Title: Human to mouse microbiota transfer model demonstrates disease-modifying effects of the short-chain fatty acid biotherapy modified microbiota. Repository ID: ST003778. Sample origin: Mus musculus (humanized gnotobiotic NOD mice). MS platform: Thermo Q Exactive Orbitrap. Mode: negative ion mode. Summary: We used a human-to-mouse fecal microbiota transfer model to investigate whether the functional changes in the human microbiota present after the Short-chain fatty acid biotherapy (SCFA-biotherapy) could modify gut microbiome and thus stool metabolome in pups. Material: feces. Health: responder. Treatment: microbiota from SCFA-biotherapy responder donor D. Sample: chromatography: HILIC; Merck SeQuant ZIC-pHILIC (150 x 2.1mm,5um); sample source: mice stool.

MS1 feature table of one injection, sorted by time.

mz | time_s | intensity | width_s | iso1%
338.0873 | 913 | 9.8e5 | 18 | -
352.9962 | 913 | 9.5e5 | 14 | -
310.0683 | 913 | 9.3e5 | 18 | -
451.1670 | 913 | 7.1e5 | 11 | 24
254.1226 | 913 | 6.9e5 | 14 | -
312.0934 | 913 | 6.6e5 | 12 | -
286.0919 | 913 | 5.7e5 | 44 | -
356.9922 | 913 | 3.3e5 | 14 | -
137.0404 | 914 | 3.2e6 | 15 | -
154.0118 | 914 | 2.3e6 | 15 | -
374.1679 | 915 | 1.7e6 | 15 | 22
213.0401 | 915 | 6.5e5 | 45 | -
229.0114 | 915 | 6.2e5 | 14 | -
114.0194 | 915 | 5.0e5 | 16 | -
275.0342 | 915 | 3.9e5 | 17 | -
127.0398 | 915 | 3.7e5 | 28 | -
115.0034 | 916 | 1.4e6 | 19 | -
88.0401 | 916 | 1.0e6 | 23 | -
190.0718 | 916 | 4.8e5 | 14 | -
334.0754 | 916 | 4.5e5 | 22 | -
423.0586 | 916 | 3.6e5 | 21 | -
329.1106 | 917 | 8.2e5 | 13 | -
284.0439 | 917 | 7.5e5 | 24 | -
185.0452 | 917 | 6.8e5 | 22 | -
187.9874 | 917 | 5.0e5 | 14 | -
334.0330 | 917 | 4.8e5 | 13 | -
258.0608 | 917 | 3.9e5 | 18 | -
459.1431 | 917 | 3.7e5 | 17 | -
486.1838 | 917 | 3.7e5 | 31 | -
268.0487 | 917 | 3.6e5 | 20 | -
169.9858 | 917 | 3.6e5 | 14 | -
267.0722 | 917 | 3.4e5 | 36 | -
189.0402 | 918 | 8.1e5 | 21 | -
243.0982 | 918 | 5.3e5 | 23 | -
157.0139 | 918 | 5.1e5 | 22 | -
253.0020 | 918 | 4.0e5 | 18 | -
289.1401 | 919 | 7.3e5 | 32 | -
198.0405 | 919 | 5.9e5 | 20 | -
275.0764 | 919 | 4.6e5 | 21 | -
306.0816 | 919 | 3.4e5 | 26 | -
159.0295 | 920 | 1.9e6 | 20 | 9
229.0461 | 920 | 1.0e6 | 16 | -
282.0642 | 920 | 7.7e5 | 15 | -
443.1439 | 920 | 6.7e5 | 14 | -
266.0770 | 920 | 4.5e5 | 17 | -
190.0507 | 920 | 5.7e5 | 29 | -
187.0245 | 920 | 4.5e5 | 21 | -
408.0957 | 920 | 3.4e5 | 13 | -
398.0751 | 920 | 3.3e5 | 18 | -
458.1406 | 921 | 1.6e6 | 18 | -
87.0084 | 921 | 4.1e5 | 20 | -
274.1399 | 921 | 3.4e5 | 10 | -
220.0081 | 921 | 3.4e5 | 15 | -
327.1174 | 921 | 3.3e5 | 10 | -
230.0301 | 922 | 2.6e6 | 14 | -
323.0276 | 922 | 1.1e6 | 15 | -
174.0230 | 922 | 5.5e5 | 15 | -
389.0864 | 922 | 3.7e5 | 12 | -
126.0193 | 922 | 3.6e5 | 15 | -
289.0921 | 922 | 3.5e5 | 18 | -
203.0669 | 923 | 2.3e6 | 18 | -
336.0930 | 923 | 2.2e6 | 32 | -
285.1201 | 923 | 7.9e5 | 15 | -
219.0161 | 923 | 7.2e5 | 15 | -
185.0564 | 923 | 6.0e5 | 18 | -
111.5079 | 923 | 4.7e5 | 14 | -
232.0823 | 923 | 3.3e5 | 15 | -
200.0674 | 924 | 8.0e5 | 15 | -
405.0706 | 924 | 6.8e5 | 15 | -
137.0534 | 924 | 6.3e5 | 14 | -
401.1190 | 924 | 5.2e5 | 33 | -
207.9895 | 924 | 4.5e5 | 17 | -
124.0194 | 924 | 4.3e5 | 17 | -
343.9941 | 925 | 3.0e6 | 44 | -
243.0506 | 925 | 2.5e6 | 16 | -
202.0353 | 925 | 1.3e6 | 19 | -
124.0165 | 925 | 8.5e5 | 14 | -
125.0063 | 925 | 7.1e5 | 17 | -
123.9998 | 925 | 5.8e5 | 16 | -
126.0109 | 925 | 5.5e5 | 15 | -
123.9926 | 925 | 5.1e5 | 5 | -
326.0527 | 925 | 3.6e5 | 15 | -
204.0509 | 926 | 3.4e6 | 21 | 11
249.0215 | 926 | 2.1e6 | 13 | -
163.9996 | 926 | 9.3e5 | 19 | -
293.0993 | 926 | 6.6e5 | 15 | -
281.0331 | 926 | 6.1e5 | 17 | -
317.1101 | 926 | 5.5e5 | 23 | -
486.0899 | 926 | 5.1e5 | 20 | 52
167.9968 | 926 | 4.4e5 | 16 | -
430.1530 | 926 | 4.3e5 | 15 | -
307.1510 | 926 | 3.9e5 | 15 | -
348.9979 | 926 | 3.2e5 | 15 | -
304.0701 | 927 | 1.9e6 | 15 | 10
259.0453 | 927 | 1.1e6 | 21 | -
146.0819 | 927 | 9.5e5 | 14 | -
347.0028 | 927 | 7.5e5 | 12 | -
339.0627 | 927 | 6.2e5 | 12 | -
973.1828 | 927 | 3.3e5 | 23 | -
356.0983 | 928 | 8.7e5 | 19 | -
